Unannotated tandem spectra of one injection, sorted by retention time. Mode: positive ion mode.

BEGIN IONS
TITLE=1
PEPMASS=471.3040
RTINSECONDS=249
102.061 16
102.089 49
103.084 17
127.074 16
153.059 16
159.107 17
165.088 37
165.162 19
181.127 16
193.117 16
201.080 16
213.116 31
225.112 16
227.128 26
231.137 15
239.125 19
245.096 15
265.193 19
267.158 16
271.155 17
287.208 16
295.242 18
302.135 18
351.140 15
371.204 15
376.058 16
379.915 17
385.095 17
413.269 16
417.246 19
425.171 19
452.310 17
453.022 17
455.221 16
469.244 48
471.308 100
END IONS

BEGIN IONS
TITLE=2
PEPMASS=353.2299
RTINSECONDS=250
121.067 8
127.072 12
135.083 10
141.151 15
143.096 9
151.094 11
161.110 9
163.076 9
164.109 13
181.122 7
192.133 9
194.125 15
204.078 9
204.138 10
207.137 7
207.174 14
235.062 9
240.059 8
240.157 8
245.108 12
246.129 15
247.173 12
251.124 7
253.180 9
256.126 11
259.147 12
265.160 10
277.148 7
291.190 12
292.180 10
311.185 8
319.207 12
335.189 9
350.021 7
351.209 14
353.231 100
END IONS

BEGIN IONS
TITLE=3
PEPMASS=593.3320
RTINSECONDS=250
97.046 43
129.091 48
137.055 54
157.051 42
169.124 59
173.139 48
177.089 43
191.071 42
202.120 46
205.098 42
209.067 52
209.087 52
209.116 46
215.158 43
224.052 55
225.148 61
239.134 59
261.109 54
265.154 54
298.212 51
307.193 100
324.107 46
347.188 46
352.122 55
353.135 43
353.228 46
377.160 57
395.295 64
419.290 42
428.235 52
444.206 52
451.249 46
475.240 48
528.229 46
574.108 45
591.347 72
END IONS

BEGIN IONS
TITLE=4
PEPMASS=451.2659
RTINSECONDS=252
122.027 11
125.113 12
141.061 15
149.062 18
163.042 12
165.091 15
165.129 13
179.029 12
193.131 15
195.104 14
227.127 12
235.126 13
239.131 15
244.096 13
261.122 12
275.139 15
277.139 12
294.171 13
311.195 15
311.220 12
317.221 12
323.144 12
325.065 13
333.173 14
335.156 13
335.193 18
343.192 12
351.185 12
393.251 12
416.246 14
431.262 12
433.243 20
435.262 18
449.253 35
449.297 19
451.268 100
END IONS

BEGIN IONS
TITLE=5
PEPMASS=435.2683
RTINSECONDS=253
77.870 13
93.066 16
95.054 20
97.066 15
99.085 13
110.104 13
156.077 15
163.076 14
168.142 17
181.050 16
199.153 14
202.111 25
203.076 13
207.105 13
209.151 16
217.164 17
234.091 16
237.129 18
245.140 21
249.151 16
250.160 18
252.136 13
277.149 13
280.161 13
291.191 15
327.161 13
375.196 13
377.191 17
381.232 14
406.211 16
407.118 13
417.261 22
419.242 23
433.162 14
433.221 18
435.270 100
END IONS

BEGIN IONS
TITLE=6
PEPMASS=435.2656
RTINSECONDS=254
106.073 8
107.085 8
123.112 8
125.057 10
144.139 9
167.076 7
170.102 7
179.099 10
185.083 7
186.092 7
189.030 8
194.162 7
198.053 7
226.060 10
231.106 7
239.122 10
251.169 7
251.207 9
261.245 8
275.133 11
278.088 7
302.146 9
310.216 10
314.150 9
345.716 9
371.124 7
373.233 7
377.144 7
399.245 8
412.237 8
416.229 11
419.207 8
419.262 8
433.209 15
433.253 17
435.271 100
END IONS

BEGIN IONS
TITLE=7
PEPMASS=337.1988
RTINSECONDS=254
93.072 15
101.060 14
109.103 25
125.080 18
159.077 17
166.049 10
167.064 10
193.165 15
211.181 19
212.093 17
214.169 14
215.062 12
219.093 23
222.069 18
227.091 15
229.149 23
237.109 12
245.140 19
254.167 15
266.118 14
268.162 25
281.048 10
285.072 17
292.078 15
300.162 11
301.143 12
303.161 12
317.807 15
318.169 12
320.261 15
321.245 13
326.129 14
335.189 36
335.244 14
337.199 100
END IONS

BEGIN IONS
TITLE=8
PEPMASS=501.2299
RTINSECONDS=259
107.086 11
109.103 12
125.093 11
141.097 13
149.103 12
157.101 13
161.055 12
161.077 11
171.091 12
178.095 13
187.131 13
193.117 11
197.106 17
199.104 11
201.167 12
220.155 13
237.173 11
251.096 15
259.118 15
261.083 15
287.130 13
289.141 12
293.171 18
294.137 12
353.191 13
367.121 15
379.139 12
423.249 11
432.263 14
464.309 13
467.233 14
481.241 12
482.277 12
492.760 15
499.242 16
501.233 100
END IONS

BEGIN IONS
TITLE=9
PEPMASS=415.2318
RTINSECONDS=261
97.097 13
99.050 12
123.081 12
125.093 21
131.090 13
141.090 11
147.118 11
149.095 11
189.111 40
190.055 14
191.068 11
203.033 17
205.124 12
209.118 20
214.131 11
220.111 13
223.052 13
224.055 11
227.127 32
228.137 11
243.135 13
245.118 11
251.153 13
266.108 16
287.062 11
297.181 14
299.241 13
301.136 13
309.206 12
332.162 13
359.239 13
379.243 11
380.245 12
397.224 21
398.282 11
415.230 100
END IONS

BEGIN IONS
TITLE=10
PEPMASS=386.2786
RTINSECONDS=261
123.043 17
127.112 17
136.085 27
143.100 16
155.108 15
167.103 16
173.110 16
178.058 16
182.095 26
184.068 21
192.078 15
209.154 19
214.176 17
216.146 17
225.136 16
231.070 17
233.115 22
235.071 15
250.157 16
263.082 17
282.243 19
307.074 19
307.158 15
319.107 17
323.219 15
325.212 18
327.219 18
334.162 16
335.193 17
355.107 17
360.172 15
369.229 17
384.056 18
384.114 18
384.317 17
386.283 100
END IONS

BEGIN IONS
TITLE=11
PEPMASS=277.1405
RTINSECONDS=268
85.100 13
98.984 19
115.112 16
119.086 5
129.103 8
131.974 14
146.082 18
172.137 8
175.113 10
177.158 11
178.965 14
183.100 10
193.118 7
201.026 28
201.045 15
213.109 14
219.048 31
232.134 14
234.116 15
257.253 11
259.134 24
259.174 21
261.106 12
269.066 10
277.143 100
END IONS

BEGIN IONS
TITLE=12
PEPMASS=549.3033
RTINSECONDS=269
125.064 24
141.090 20
148.052 24
181.090 23
183.105 31
203.076 22
213.130 20
227.129 23
235.095 20
249.142 20
255.149 31
271.230 21
277.179 40
291.146 23
301.129 20
309.175 20
319.147 21
326.165 21
335.179 43
340.118 22
349.200 29
350.208 26
353.222 21
357.196 23
379.135 23
391.202 23
453.184 20
478.254 23
511.271 20
517.253 22
530.209 21
533.387 21
540.799 20
547.287 42
547.335 32
549.300 100
END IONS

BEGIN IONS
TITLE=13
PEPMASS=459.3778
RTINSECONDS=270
109.056 20
113.053 24
119.087 22
121.039 25
123.116 21
153.101 29
163.149 24
167.082 26
173.024 28
177.058 23
179.099 20
188.119 21
213.112 26
218.098 20
227.130 38
228.129 20
245.152 24
249.115 26
293.142 24
297.168 23
315.224 23
322.181 21
338.303 20
339.124 21
348.231 28
349.202 21
356.272 27
356.318 100
359.201 21
400.236 21
423.259 21
427.239 36
427.276 22
439.234 27
440.262 25
459.378 56
END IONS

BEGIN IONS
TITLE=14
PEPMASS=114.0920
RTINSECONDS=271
113.966 12
114.090 100
END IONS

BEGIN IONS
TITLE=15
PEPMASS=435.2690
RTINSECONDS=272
83.047 8
111.080 8
121.045 7
125.097 8
133.076 7
133.104 9
151.072 7
161.057 7
165.080 8
181.124 7
184.130 6
190.093 6
197.075 7
202.077 8
207.116 6
222.021 8
222.053 8
227.128 7
229.082 7
231.121 6
233.087 7
241.133 6
270.181 8
273.194 6
278.200 6
291.183 11
334.179 9
337.179 7
345.235 7
375.097 7
399.251 9
413.159 8
430.855 6
433.153 7
433.253 10
435.270 100
END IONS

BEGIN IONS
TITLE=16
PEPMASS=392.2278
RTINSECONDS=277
113.060 100
114.064 12
137.060 10
141.090 7
151.124 2
193.129 8
220.170 10
240.232 10
272.113 6
323.219 9
359.232 10
361.901 9
373.223 8
374.238 7
375.185 8
375.196 5
375.208 10
376.194 9
392.228 39
END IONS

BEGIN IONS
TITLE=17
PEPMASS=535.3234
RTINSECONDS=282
104.113 18
107.085 21
125.097 26
154.123 19
165.096 15
184.073 29
211.134 15
213.109 19
227.061 23
229.163 16
237.148 17
243.148 22
249.099 15
251.137 18
267.153 14
295.199 14
307.151 17
335.178 14
353.194 16
376.236 19
379.197 16
393.227 27
419.238 51
429.262 17
449.198 16
456.185 16
461.244 15
461.276 21
475.292 18
491.262 17
500.237 19
505.677 17
518.318 40
533.263 20
533.304 69
535.324 100
END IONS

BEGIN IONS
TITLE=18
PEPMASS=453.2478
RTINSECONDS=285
95.085 20
107.086 25
109.078 24
121.100 34
123.039 20
123.123 30
133.102 23
181.108 26
187.134 22
199.113 35
208.098 20
223.132 27
227.130 20
243.207 21
244.099 23
247.101 24
251.159 23
251.200 21
263.208 28
274.186 22
287.130 25
347.169 22
361.700 23
371.124 27
375.207 23
383.186 27
387.188 23
392.268 21
396.198 23
414.298 20
437.196 22
437.273 25
445.752 29
451.220 21
451.260 33
453.243 100
END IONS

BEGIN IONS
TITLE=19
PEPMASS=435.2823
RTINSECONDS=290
93.054 25
95.061 29
100.113 27
109.099 29
123.114 25
124.128 29
133.065 21
139.050 66
171.114 27
173.092 28
181.089 23
183.118 28
189.090 25
189.142 32
189.163 21
204.152 38
211.151 23
215.067 29
217.087 24
255.228 21
264.081 24
273.105 28
277.125 32
282.080 22
284.077 26
297.181 29
328.210 26
335.163 25
350.796 24
353.223 28
355.230 23
390.223 27
408.207 36
433.216 27
433.258 25
435.281 100
END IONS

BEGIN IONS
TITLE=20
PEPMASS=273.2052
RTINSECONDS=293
83.088 22
89.057 12
93.070 23
95.087 25
109.101 16
111.080 19
117.056 37
119.040 23
121.928 17
137.127 21
139.114 20
158.079 11
179.104 11
181.092 13
183.132 15
183.175 23
189.060 20
193.203 19
195.037 16
203.183 32
211.200 16
224.236 29
227.124 18
229.016 11
237.149 24
239.177 13
239.201 22
247.076 12
253.145 19
254.246 100
255.159 30
255.252 30
256.222 23
257.144 11
257.202 15
273.202 35
END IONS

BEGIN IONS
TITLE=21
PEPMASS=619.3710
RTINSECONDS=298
95.088 25
107.087 24
163.073 22
163.107 25
169.967 25
171.125 33
176.131 25
189.079 22
189.112 34
193.109 26
210.972 23
216.079 23
227.166 33
235.086 23
244.093 27
249.188 23
253.149 33
269.141 26
306.178 26
332.126 29
332.703 31
349.142 26
375.217 32
387.243 27
411.158 31
414.168 24
424.251 23
455.101 32
478.001 23
502.208 27
503.302 25
565.330 25
583.360 25
602.391 26
617.320 31
617.365 100
END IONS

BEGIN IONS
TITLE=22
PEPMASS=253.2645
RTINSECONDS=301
99.042 6
109.064 12
120.090 15
149.096 9
153.098 18
164.150 4
196.207 8
209.153 8
209.211 11
227.124 11
234.125 17
235.052 13
236.104 8
236.208 11
249.065 12
253.262 100
END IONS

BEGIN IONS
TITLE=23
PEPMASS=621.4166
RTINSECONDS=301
111.019 7
114.078 7
165.093 9
167.139 9
175.136 9
180.105 7
184.076 7
189.121 9
199.091 7
213.112 7
213.141 10
227.134 7
259.153 9
297.181 7
306.139 7
309.157 7
312.686 8
330.871 7
336.167 7
363.182 7
376.251 7
391.168 8
393.232 7
395.144 8
415.254 7
417.282 8
433.185 7
441.340 8
448.223 9
457.134 7
461.295 9
519.296 8
591.348 7
605.297 9
619.375 20
621.416 100
END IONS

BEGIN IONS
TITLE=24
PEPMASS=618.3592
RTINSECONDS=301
117.089 45
121.098 48
123.085 43
165.121 48
176.025 45
181.092 45
181.122 48
192.117 45
193.098 42
193.159 43
201.051 43
211.079 48
227.129 78
232.061 46
232.109 81
233.168 49
283.084 45
290.188 43
293.151 58
297.184 45
336.170 46
366.263 42
385.215 43
387.247 43
424.169 49
433.254 43
447.281 45
454.252 49
469.250 43
508.304 45
565.896 57
568.315 48
601.368 45
616.329 66
616.462 100
618.364 88
END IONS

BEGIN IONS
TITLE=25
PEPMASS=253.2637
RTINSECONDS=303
161.136 14
176.142 8
180.129 16
180.177 8
181.108 10
195.068 11
195.121 15
207.097 10
209.119 10
217.128 14
227.097 10
227.124 12
241.134 14
251.163 8
253.263 100
END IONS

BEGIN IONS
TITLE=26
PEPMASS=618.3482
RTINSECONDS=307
115.078 48
121.100 35
171.107 36
189.090 49
227.125 61
228.094 36
241.084 42
241.146 39
243.135 42
245.074 48
245.142 77
250.109 36
263.127 45
265.121 38
293.106 45
295.217 36
332.151 39
340.147 42
349.231 40
378.270 44
379.206 38
387.203 43
387.243 40
398.234 47
404.690 53
413.210 58
419.147 38
435.311 45
467.759 44
499.177 38
509.126 43
527.784 38
583.304 100
583.342 36
584.318 51
585.327 45
END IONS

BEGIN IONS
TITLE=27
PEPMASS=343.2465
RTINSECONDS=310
91.054 31
95.014 22
97.064 29
101.023 29
123.078 22
136.124 29
149.091 19
153.093 22
153.118 20
155.073 31
159.082 30
163.075 22
171.114 33
173.092 31
173.120 19
174.118 22
181.121 21
185.066 22
191.176 19
207.136 22
219.078 37
227.055 19
227.127 21
238.127 19
240.235 100
241.237 88
242.235 24
243.206 25
245.073 22
245.139 22
269.150 22
278.180 35
286.200 22
299.217 26
323.182 23
341.191 21
END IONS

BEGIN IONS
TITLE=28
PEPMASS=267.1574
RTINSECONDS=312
95.082 42
121.065 23
135.078 24
136.894 28
137.059 34
140.116 34
152.116 32
155.105 28
168.116 22
209.116 21
211.203 26
231.208 19
233.166 7
238.179 23
238.256 18
245.092 28
251.067 23
251.168 29
254.096 24
255.132 31
265.059 12
267.154 100
END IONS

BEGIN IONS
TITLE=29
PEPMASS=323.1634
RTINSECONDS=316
133.066 25
135.087 15
136.056 16
147.082 14
151.081 14
152.080 14
157.067 15
171.083 31
176.083 49
179.112 11
185.096 22
188.083 12
190.093 13
193.087 12
199.112 15
201.088 15
203.061 14
204.111 22
207.085 13
207.095 12
215.108 23
217.119 27
230.132 14
234.049 21
235.086 16
248.116 17
259.137 12
259.168 33
281.117 14
288.160 15
295.108 18
306.174 15
307.193 12
321.204 23
321.231 13
323.166 100
END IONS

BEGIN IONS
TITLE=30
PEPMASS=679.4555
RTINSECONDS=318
109.099 10
127.116 10
143.105 10
145.099 11
167.113 8
184.072 10
193.124 14
195.100 13
209.099 9
215.146 9
223.132 9
263.198 9
271.163 10
295.168 9
301.139 10
311.212 9
319.124 10
319.171 14
325.298 10
331.244 9
337.102 11
353.267 11
365.136 12
365.193 10
369.197 9
378.258 9
409.495 9
529.314 9
641.422 11
644.403 10
659.484 9
676.377 12
677.255 14
677.343 9
677.467 11
679.459 100
END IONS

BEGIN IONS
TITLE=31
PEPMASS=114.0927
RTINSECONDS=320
96.079 17
102.510 35
114.091 100
END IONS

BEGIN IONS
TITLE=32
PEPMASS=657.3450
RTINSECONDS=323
126.104 11
175.135 8
175.160 8
177.126 8
189.120 8
191.177 8
227.134 12
278.233 8
287.096 8
308.296 10
327.269 8
337.104 72
337.380 8
338.107 100
339.065 9
339.109 46
340.116 15
344.314 42
345.331 7
390.290 8
399.239 10
409.165 8
415.225 10
431.298 8
453.348 8
460.265 10
467.255 12
501.690 8
528.732 8
568.362 7
603.363 7
623.353 8
641.398 8
655.327 9
655.362 13
655.415 8
END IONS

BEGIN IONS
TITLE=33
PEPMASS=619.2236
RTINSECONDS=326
83.053 29
119.088 26
133.061 33
154.039 24
171.102 36
191.105 26
227.132 55
229.126 29
235.095 31
245.146 25
265.183 35
289.944 25
305.224 26
309.238 26
326.165 28
329.218 25
333.947 26
337.100 46
345.050 25
353.191 29
367.156 26
373.190 31
373.271 30
389.087 39
407.214 25
442.219 29
443.267 26
469.043 50
469.087 29
470.308 30
554.270 25
582.328 25
589.836 27
615.289 25
617.353 36
619.228 100
END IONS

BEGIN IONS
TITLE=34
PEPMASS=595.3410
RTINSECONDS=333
83.088 29
99.047 27
107.041 22
109.064 27
125.095 20
183.059 20
183.099 26
209.119 26
211.099 20
213.112 20
248.132 20
265.037 29
265.131 20
273.181 24
283.145 20
291.193 20
293.213 24
304.146 23
349.194 22
350.117 20
352.215 24
366.145 20
406.254 24
409.220 29
435.236 20
440.177 20
451.268 20
541.307 20
552.287 26
560.367 21
561.281 24
576.360 25
577.346 22
589.154 28
593.330 32
595.341 100
END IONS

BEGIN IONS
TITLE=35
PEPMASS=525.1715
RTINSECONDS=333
93.072 5
99.082 6
125.097 6
135.108 7
151.077 6
151.121 6
165.088 6
165.124 6
173.199 6
177.100 9
187.049 7
191.072 5
227.127 6
233.087 7
239.084 6
257.195 7
263.098 6
263.124 6
265.144 6
267.028 7
275.196 7
291.163 7
305.095 6
319.227 6
333.088 6
335.265 6
339.200 6
390.723 6
397.189 6
433.655 8
450.241 6
522.314 8
523.278 8
523.289 11
523.307 8
525.172 100
END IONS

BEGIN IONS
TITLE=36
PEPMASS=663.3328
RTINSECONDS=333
95.084 8
105.072 9
156.149 8
173.094 10
173.142 8
189.128 9
195.090 10
205.126 8
223.135 8
228.136 9
233.017 8
249.108 23
251.191 8
254.169 9
259.122 9
266.173 10
268.129 8
314.139 13
345.222 8
347.184 17
357.139 8
357.275 10
380.275 8
385.689 10
415.236 9
433.198 10
437.217 13
437.283 9
475.230 26
489.339 8
491.322 11
533.234 8
565.252 10
625.382 9
661.365 15
663.336 100
END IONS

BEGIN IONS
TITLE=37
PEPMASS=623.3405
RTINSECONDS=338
87.044 16
122.112 23
127.114 17
137.132 18
143.104 18
145.109 19
153.125 16
179.111 19
203.064 17
215.131 21
225.111 31
227.125 19
230.129 32
247.148 18
247.207 18
255.173 17
268.990 16
271.167 18
293.133 18
323.182 17
329.174 17
329.214 17
333.219 19
353.194 23
361.264 17
366.146 17
403.324 16
406.269 17
435.242 29
437.218 39
487.292 21
488.775 16
621.317 19
621.367 32
621.401 38
623.338 100
END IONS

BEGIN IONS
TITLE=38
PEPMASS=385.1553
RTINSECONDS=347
76.041 34
113.083 31
127.105 24
133.106 35
173.118 23
179.104 31
187.093 27
196.143 24
201.122 27
215.038 24
223.132 34
225.153 24
241.145 30
243.163 52
244.167 27
261.170 24
266.046 26
279.204 24
285.176 43
288.195 31
295.166 28
304.174 26
305.164 30
305.193 32
325.198 29
328.189 27
342.214 26
349.146 30
366.740 23
367.149 100
367.301 40
368.149 26
368.202 26
369.167 33
369.196 60
383.275 24
END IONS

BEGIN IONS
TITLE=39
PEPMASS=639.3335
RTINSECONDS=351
85.067 18
107.087 18
123.039 21
181.138 24
184.076 27
213.132 18
223.114 20
223.144 20
228.106 23
260.170 18
263.137 21
265.196 19
283.148 18
291.187 18
308.157 18
323.140 20
351.217 19
351.238 18
367.205 23
387.164 27
413.183 23
423.205 46
424.207 19
453.344 20
457.262 18
457.295 20
465.254 30
575.352 23
593.430 18
613.389 21
619.346 25
621.361 27
624.357 20
636.434 33
637.317 31
639.340 100
END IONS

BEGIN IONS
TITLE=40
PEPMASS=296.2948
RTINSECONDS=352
95.089 32
97.101 13
109.101 18
113.093 15
133.095 27
143.110 14
162.928 15
162.984 10
163.111 16
165.124 18
179.144 25
192.957 15
193.112 17
200.163 14
212.200 13
227.055 23
240.237 15
245.077 17
257.105 14
265.076 13
279.222 20
296.296 100
END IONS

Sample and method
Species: Homo sapiens
MS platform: maXis
Sample: clinical group: healthy; material: skin swab, upper back; time: Week 9; method: reverse phase C18, positive ESI, Maxis Impact II
Title: Lululemon clothes study
